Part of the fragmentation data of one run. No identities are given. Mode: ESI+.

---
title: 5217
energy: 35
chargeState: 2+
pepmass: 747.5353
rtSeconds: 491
moz: [127.171, 131.070, 131.346, 133.086, 134.089, 136.026, 136.924, 153.333, 173.454, 173.463, 175.097, 177.112, 178.116, 184.073, 199.126, 221.139, 229.652, 243.152, 283.176, 341.342, 352.361, 454.092, 519.116, 564.009, 624.120, 916.559, 960.601, 1074.900, 1168.850, 1209.481, 1213.875]
intensity: [37, 87, 34, 999, 50, 36, 40, 43, 191, 432, 60, 417, 50, 352, 102, 305, 62, 62, 68, 143, 53, 57, 59, 58, 66, 60, 85, 69, 76, 63, 78]

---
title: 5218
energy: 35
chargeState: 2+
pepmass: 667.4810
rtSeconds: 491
moz: [131.070, 133.086, 134.089, 147.352, 147.363, 147.372, 147.382, 173.459, 177.112, 199.125, 207.639, 221.139, 229.652, 265.165, 283.176, 309.191, 313.311, 327.202, 353.218, 356.403, 357.338, 397.243, 548.310, 549.488, 658.965, 659.468, 740.463, 828.516, 829.520, 872.544, 877.772, 966.548, 1052.775, 1096.792, 1097.792, 1184.849]
intensity: [63, 999, 69, 113, 112, 63, 49, 310, 461, 114, 97, 249, 65, 68, 56, 68, 158, 54, 89, 52, 97, 74, 49, 53, 79, 66, 52, 50, 56, 121, 54, 55, 71, 50, 57, 61]

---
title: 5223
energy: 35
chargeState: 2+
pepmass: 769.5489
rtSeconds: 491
moz: [131.070, 133.086, 161.118, 173.460, 175.097, 177.112, 199.126, 221.139, 243.152, 251.664, 265.165, 309.191, 341.343, 353.217, 385.370, 397.244, 495.369, 496.374, 550.493, 734.603, 761.536, 769.551, 872.539, 916.568, 960.594, 1004.623, 1048.659, 1080.794, 1092.671, 1168.852, 1169.852, 1213.882, 1257.908, 1301.938, 1345.955, 1454.820]
intensity: [140, 999, 62, 853, 101, 490, 85, 235, 84, 69, 78, 106, 156, 98, 166, 82, 76, 89, 73, 132, 112, 158, 62, 99, 86, 102, 71, 72, 63, 89, 77, 108, 82, 65, 118, 64]

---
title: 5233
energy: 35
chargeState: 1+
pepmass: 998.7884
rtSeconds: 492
moz: [109.101, 111.091, 117.011, 120.059, 129.099, 133.086, 135.117, 155.199, 165.817, 264.929, 277.786, 343.967, 384.383, 498.476, 577.515, 729.648, 847.294, 889.052]
intensity: [999, 660, 349, 373, 449, 957, 758, 582, 548, 603, 625, 653, 660, 647, 786, 726, 699, 718]

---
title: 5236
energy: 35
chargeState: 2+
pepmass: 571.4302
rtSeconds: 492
moz: [117.091, 133.086, 155.099, 161.226, 173.459, 175.096, 177.112, 178.116, 199.126, 221.139, 227.548, 243.152, 265.165, 283.176, 341.342, 371.228, 372.233, 385.368, 428.264, 434.171, 528.044, 533.957, 547.332, 554.436, 563.417, 591.359, 635.386, 652.415, 679.410, 723.437, 740.465, 816.641, 860.668, 905.692, 1040.618, 1135.905]
intensity: [95, 999, 76, 50, 588, 72, 476, 60, 129, 271, 58, 69, 98, 70, 98, 97, 118, 98, 68, 49, 56, 51, 62, 199, 69, 84, 124, 73, 83, 59, 77, 72, 65, 52, 51, 53]

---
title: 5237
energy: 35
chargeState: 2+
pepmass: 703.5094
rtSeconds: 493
moz: [131.070, 133.086, 134.089, 147.348, 147.357, 147.368, 147.377, 173.457, 173.466, 175.097, 177.112, 197.894, 208.850, 221.139, 226.705, 243.153, 265.166, 283.175, 309.192, 341.342, 385.369, 398.247, 536.507, 568.859, 575.763, 746.890, 855.519, 859.137, 899.551, 916.572, 960.590, 1124.822, 1168.852, 1213.863, 1248.131, 1250.314]
intensity: [82, 999, 77, 85, 261, 88, 93, 404, 142, 90, 505, 71, 70, 228, 73, 114, 75, 81, 80, 178, 83, 105, 80, 71, 74, 77, 88, 71, 74, 90, 105, 88, 95, 81, 81, 75]

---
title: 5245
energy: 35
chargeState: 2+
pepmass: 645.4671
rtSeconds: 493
moz: [117.091, 118.103, 120.492, 126.238, 131.070, 131.492, 132.587, 133.086, 133.396, 134.089, 134.250, 135.048, 153.630, 158.978, 165.558, 173.460, 177.112, 179.994, 216.645, 221.139, 243.094, 244.093, 265.165, 273.203, 309.191, 313.311, 353.219, 357.338, 410.263, 437.640, 450.923, 636.953, 637.457, 784.486, 785.492, 811.491]
intensity: [121, 44, 48, 54, 72, 60, 51, 999, 55, 70, 52, 61, 58, 56, 56, 867, 483, 71, 71, 318, 62, 60, 134, 65, 90, 143, 92, 102, 69, 74, 65, 101, 118, 101, 82, 90]

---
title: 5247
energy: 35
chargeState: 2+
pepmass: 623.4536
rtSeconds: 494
moz: [115.471, 116.969, 117.091, 124.081, 131.071, 133.086, 133.645, 134.089, 155.099, 161.117, 173.455, 173.465, 175.097, 177.112, 199.126, 221.139, 222.824, 243.152, 283.176, 287.400, 296.295, 344.070, 357.336, 449.185, 472.089, 539.826, 559.954, 588.503, 645.368, 784.489, 828.512, 929.050, 1008.747, 1087.869, 1096.801, 1136.029]
intensity: [53, 56, 88, 65, 57, 999, 60, 62, 97, 118, 679, 500, 75, 450, 96, 322, 71, 81, 82, 77, 239, 67, 112, 81, 69, 84, 80, 79, 77, 78, 85, 90, 95, 72, 75, 75]

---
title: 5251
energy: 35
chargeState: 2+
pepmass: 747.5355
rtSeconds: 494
moz: [131.070, 133.086, 133.864, 173.460, 175.096, 177.004, 177.112, 179.036, 183.652, 184.073, 194.283, 195.947, 199.125, 221.138, 221.640, 240.730, 262.359, 309.190, 333.719, 341.341, 385.371, 394.498, 403.334, 487.143, 505.131, 558.930, 619.101, 633.996, 658.175, 659.381, 700.010, 739.528, 758.697, 1125.824, 1152.604, 1397.684]
intensity: [68, 999, 48, 858, 58, 55, 354, 56, 53, 181, 55, 52, 70, 218, 55, 58, 57, 64, 58, 131, 75, 64, 61, 82, 59, 82, 68, 70, 62, 65, 63, 84, 75, 87, 82, 81]

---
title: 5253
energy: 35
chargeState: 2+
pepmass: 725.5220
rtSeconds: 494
moz: [131.070, 133.086, 173.454, 173.463, 177.112, 199.126, 221.139, 243.152, 251.665, 265.165, 297.315, 309.192, 341.342, 353.218, 371.227, 385.369, 397.244, 453.322, 549.486, 576.510, 582.360, 717.507, 725.525, 784.488, 872.540, 894.639, 899.542, 916.568, 960.596, 1037.785, 1080.792, 1092.669, 1124.833, 1125.829, 1168.844, 1212.873]
intensity: [101, 999, 219, 423, 579, 164, 268, 87, 72, 84, 68, 62, 161, 60, 52, 112, 100, 58, 60, 87, 54, 97, 67, 53, 62, 58, 64, 97, 68, 63, 53, 68, 55, 64, 69, 79]

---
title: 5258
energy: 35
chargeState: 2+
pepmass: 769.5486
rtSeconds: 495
moz: [133.086, 173.460, 175.097, 177.112, 178.116, 199.125, 221.138, 231.168, 242.122, 243.653, 265.165, 276.935, 285.806, 309.192, 341.342, 342.346, 371.230, 385.369, 397.245, 433.720, 460.736, 495.369, 496.376, 498.388, 578.523, 655.573, 712.991, 734.600, 740.315, 761.030, 769.546, 1048.644, 1124.821, 1212.877, 1235.311, 1253.602]
intensity: [999, 900, 79, 503, 76, 96, 407, 83, 67, 63, 108, 65, 69, 127, 159, 75, 82, 133, 111, 65, 63, 79, 170, 82, 93, 66, 83, 168, 82, 91, 170, 71, 102, 82, 75, 72]

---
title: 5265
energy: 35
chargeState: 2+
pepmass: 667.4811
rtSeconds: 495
moz: [125.132, 131.070, 133.086, 155.099, 161.118, 173.454, 173.464, 177.112, 199.126, 221.139, 221.641, 239.149, 243.152, 283.176, 309.192, 313.311, 319.765, 340.406, 353.218, 357.338, 386.532, 397.245, 460.518, 563.814, 658.967, 659.469, 667.478, 697.443, 723.438, 828.516, 1008.744, 1052.764, 1053.775, 1097.792, 1146.721, 1284.223]
intensity: [49, 54, 999, 77, 52, 285, 323, 494, 150, 311, 56, 50, 90, 73, 64, 180, 80, 57, 104, 88, 48, 72, 51, 49, 51, 97, 61, 60, 63, 65, 81, 148, 91, 76, 61, 69]

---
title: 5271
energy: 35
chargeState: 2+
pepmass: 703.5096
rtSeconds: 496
moz: [129.813, 133.086, 173.458, 173.467, 175.097, 175.292, 177.112, 199.126, 200.749, 221.139, 221.640, 227.225, 237.705, 238.135, 283.175, 287.715, 309.192, 341.343, 397.244, 666.749, 686.517, 842.646]
intensity: [67, 922, 999, 128, 129, 63, 505, 78, 70, 238, 94, 73, 67, 85, 76, 70, 114, 87, 86, 100, 90, 90]

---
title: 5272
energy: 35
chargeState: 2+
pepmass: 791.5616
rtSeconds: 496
moz: [133.086, 147.341, 147.350, 147.360, 147.372, 147.379, 147.390, 173.462, 177.112, 178.116, 184.074, 185.077, 186.078, 221.139, 265.166, 266.063, 307.566, 309.192, 341.342, 353.218, 372.329, 385.370, 493.354, 519.368, 529.319, 547.401, 549.490, 562.141, 707.224, 774.569, 783.054, 783.553, 866.731, 934.130, 1168.839, 1301.935]
intensity: [999, 113, 150, 227, 95, 93, 78, 485, 724, 88, 413, 125, 97, 327, 96, 96, 83, 91, 119, 130, 99, 112, 114, 163, 89, 175, 262, 92, 90, 85, 112, 100, 83, 106, 108, 107]

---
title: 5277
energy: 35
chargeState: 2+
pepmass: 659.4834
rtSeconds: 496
moz: [117.091, 118.873, 122.104, 131.071, 132.551, 132.955, 133.086, 133.430, 134.090, 138.114, 173.459, 176.700, 177.112, 183.283, 185.353, 221.139, 229.652, 265.165, 283.175, 341.343, 385.368, 556.474, 784.497, 828.524, 872.546, 991.031, 992.751, 1263.567]
intensity: [68, 42, 35, 50, 39, 37, 604, 37, 47, 42, 999, 55, 352, 54, 44, 164, 64, 56, 64, 110, 86, 59, 76, 59, 76, 62, 85, 65]

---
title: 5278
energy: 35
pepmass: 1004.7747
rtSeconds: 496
moz: [117.868, 121.101, 133.086, 141.827, 143.887, 144.176, 146.863, 161.066, 165.091, 169.102, 177.112, 206.877, 293.872, 575.501, 577.514, 581.898, 601.520, 617.509, 1004.771]
intensity: [225, 238, 421, 260, 233, 239, 268, 293, 296, 319, 451, 296, 337, 421, 450, 331, 582, 452, 999]

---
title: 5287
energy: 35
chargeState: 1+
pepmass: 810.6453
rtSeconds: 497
moz: [125.000, 184.074]
intensity: [55, 999]

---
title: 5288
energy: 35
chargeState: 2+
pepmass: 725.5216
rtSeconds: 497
moz: [126.898, 132.215, 133.086, 143.070, 165.952, 168.075, 173.455, 173.465, 177.112, 196.016, 213.248, 216.232, 221.139, 291.626, 322.855, 373.077, 382.180, 413.291, 460.969, 523.554, 1303.613]
intensity: [90, 83, 814, 100, 105, 110, 999, 851, 246, 100, 106, 122, 252, 130, 120, 135, 131, 128, 134, 145, 157]

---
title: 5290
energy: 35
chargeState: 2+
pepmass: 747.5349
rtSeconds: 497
moz: [131.070, 133.086, 134.626, 135.390, 142.470, 146.849, 154.739, 173.453, 173.463, 177.112, 207.501, 237.581, 291.635, 315.515, 322.805, 382.345]
intensity: [91, 715, 90, 83, 82, 81, 92, 324, 999, 542, 110, 128, 111, 126, 128, 132]

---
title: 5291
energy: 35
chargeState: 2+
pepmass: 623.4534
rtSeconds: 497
moz: [115.528, 117.091, 121.186, 123.267, 124.081, 126.188, 133.086, 147.332, 147.341, 147.352, 147.361, 147.371, 147.381, 173.455, 173.464, 177.112, 183.594, 205.693, 221.139, 308.280, 313.311, 340.373, 343.592, 918.023]
intensity: [87, 128, 90, 110, 109, 107, 999, 101, 226, 249, 454, 232, 208, 514, 366, 641, 125, 126, 421, 156, 229, 131, 144, 149]

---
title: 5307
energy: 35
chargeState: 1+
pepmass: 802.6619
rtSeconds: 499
moz: [125.000, 184.074]
intensity: [75, 999]

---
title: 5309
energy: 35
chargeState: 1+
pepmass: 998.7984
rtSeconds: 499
moz: [104.059, 109.101, 111.092, 129.147, 170.810, 194.234, 327.862, 364.997, 391.214, 722.709, 767.857, 860.736, 928.865]
intensity: [436, 670, 918, 665, 776, 708, 891, 881, 933, 900, 999, 958, 938]

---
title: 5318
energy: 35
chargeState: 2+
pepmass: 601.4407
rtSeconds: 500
moz: [115.254, 117.091, 118.253, 120.663, 133.086, 134.089, 134.833, 142.020, 144.792, 156.437, 173.455, 173.464, 175.097, 177.112, 213.197, 215.993, 221.138, 223.561, 224.237, 229.430, 243.654, 280.254, 302.732, 357.338, 364.553, 593.425, 610.081, 741.475, 921.692, 938.290, 1107.541]
intensity: [55, 126, 63, 58, 999, 175, 62, 75, 66, 77, 483, 448, 112, 445, 87, 84, 198, 90, 110, 82, 184, 92, 102, 126, 87, 141, 105, 118, 127, 130, 117]

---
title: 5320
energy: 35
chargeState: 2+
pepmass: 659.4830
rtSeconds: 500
moz: [117.091, 131.070, 133.086, 134.089, 173.455, 173.465, 175.097, 177.112, 178.116, 199.126, 221.139, 251.665, 265.165, 297.315, 309.192, 341.343, 353.217, 355.793, 385.373, 459.279, 460.286, 607.511, 642.491, 650.972, 740.466, 828.521, 855.515, 872.544, 904.694, 906.296, 917.578, 1036.772, 1037.774, 1080.799, 1081.805, 1124.825]
intensity: [132, 46, 999, 54, 287, 157, 53, 452, 47, 154, 310, 69, 93, 73, 80, 169, 53, 58, 46, 53, 81, 56, 107, 81, 72, 83, 53, 68, 59, 50, 46, 59, 111, 70, 87, 51]

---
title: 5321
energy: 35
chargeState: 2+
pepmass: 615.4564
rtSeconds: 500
moz: [115.075, 115.099, 117.091, 118.095, 119.964, 120.987, 128.935, 131.070, 133.086, 134.089, 136.783, 141.879, 148.132, 152.569, 162.057, 173.461, 175.097, 177.112, 199.126, 221.139, 231.026, 244.485, 265.165, 333.630, 341.343, 353.218, 385.370, 389.380, 397.242, 448.942, 598.462, 606.942, 723.438, 740.466, 949.729, 1155.717]
intensity: [36, 36, 107, 33, 36, 32, 35, 54, 999, 92, 50, 41, 40, 38, 46, 635, 50, 463, 74, 197, 51, 50, 100, 48, 102, 91, 134, 49, 89, 61, 61, 54, 58, 63, 72, 63]

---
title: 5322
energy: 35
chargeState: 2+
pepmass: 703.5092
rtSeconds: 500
moz: [131.070, 133.086, 147.341, 147.352, 147.361, 147.372, 173.455, 173.465, 177.112, 199.125, 221.139, 243.152, 251.665, 265.165, 283.175, 309.191, 341.343, 353.217, 503.308, 686.514, 694.993, 695.496, 703.512, 723.439, 828.513, 855.518, 916.574, 917.561, 928.070, 943.569, 1080.801, 1081.803, 1124.819, 1125.828, 1168.854, 1169.853]
intensity: [84, 999, 71, 83, 178, 82, 206, 198, 594, 104, 377, 85, 83, 96, 110, 106, 147, 76, 69, 101, 91, 115, 95, 103, 69, 85, 89, 68, 68, 68, 92, 71, 82, 78, 77, 98]

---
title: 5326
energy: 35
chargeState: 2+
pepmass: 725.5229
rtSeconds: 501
moz: [131.071, 133.086, 155.099, 173.454, 173.463, 177.112, 199.126, 219.122, 221.139, 229.652, 243.152, 265.165, 283.177, 297.316, 309.192, 341.343, 353.219, 385.370, 549.490, 717.006, 717.513, 725.525, 855.522, 872.536, 916.571, 960.597, 1004.615, 1036.771, 1049.650, 1080.794, 1081.802, 1118.746, 1124.827, 1143.530, 1168.842, 1213.880]
intensity: [109, 999, 67, 261, 539, 584, 172, 77, 293, 88, 73, 95, 79, 75, 79, 163, 100, 137, 95, 119, 69, 200, 67, 89, 87, 182, 82, 68, 141, 79, 93, 71, 76, 67, 71, 112]

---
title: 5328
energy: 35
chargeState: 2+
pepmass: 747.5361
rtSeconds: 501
moz: [131.070, 133.086, 134.089, 161.353, 173.461, 177.112, 178.115, 199.126, 202.028, 221.139, 265.166, 283.176, 309.192, 327.202, 341.343, 342.346, 353.218, 385.369, 397.245, 441.268, 730.546, 739.024, 739.522, 863.847, 917.577, 960.599, 1005.618, 1048.648, 1080.797, 1124.828, 1168.844, 1212.885, 1256.904, 1257.901, 1300.924, 1344.946]
intensity: [96, 999, 62, 45, 768, 490, 46, 140, 40, 344, 64, 56, 58, 66, 149, 45, 85, 106, 55, 62, 52, 98, 91, 55, 65, 101, 59, 74, 79, 65, 67, 85, 80, 72, 113, 61]

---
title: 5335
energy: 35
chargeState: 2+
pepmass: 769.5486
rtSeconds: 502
moz: [133.086, 134.089, 147.334, 147.342, 147.352, 147.363, 147.373, 147.382, 147.410, 162.771, 173.457, 173.466, 173.676, 177.112, 188.102, 199.125, 221.139, 229.652, 265.165, 311.787, 341.342, 350.934, 353.219, 385.367, 532.536, 684.879, 761.537, 769.547, 825.970, 937.970, 960.596, 1184.499, 1256.899, 1344.949, 1386.349, 1510.914]
intensity: [999, 75, 91, 153, 225, 180, 91, 78, 77, 73, 539, 176, 83, 433, 77, 307, 247, 117, 177, 87, 236, 100, 142, 155, 90, 87, 153, 240, 87, 97, 109, 110, 124, 118, 106, 96]

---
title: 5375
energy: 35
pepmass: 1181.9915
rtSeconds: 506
moz: [118.153, 159.950, 174.198, 262.109, 473.821, 589.482, 615.497, 683.889]
intensity: [25, 28, 34, 31, 39, 596, 999, 40]

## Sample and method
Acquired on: Obitrap ID-X Tribrid
Sample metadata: run type: pooled QC; method: reversed-phase C18, positive ESI, lipidomics; material: Bone
Data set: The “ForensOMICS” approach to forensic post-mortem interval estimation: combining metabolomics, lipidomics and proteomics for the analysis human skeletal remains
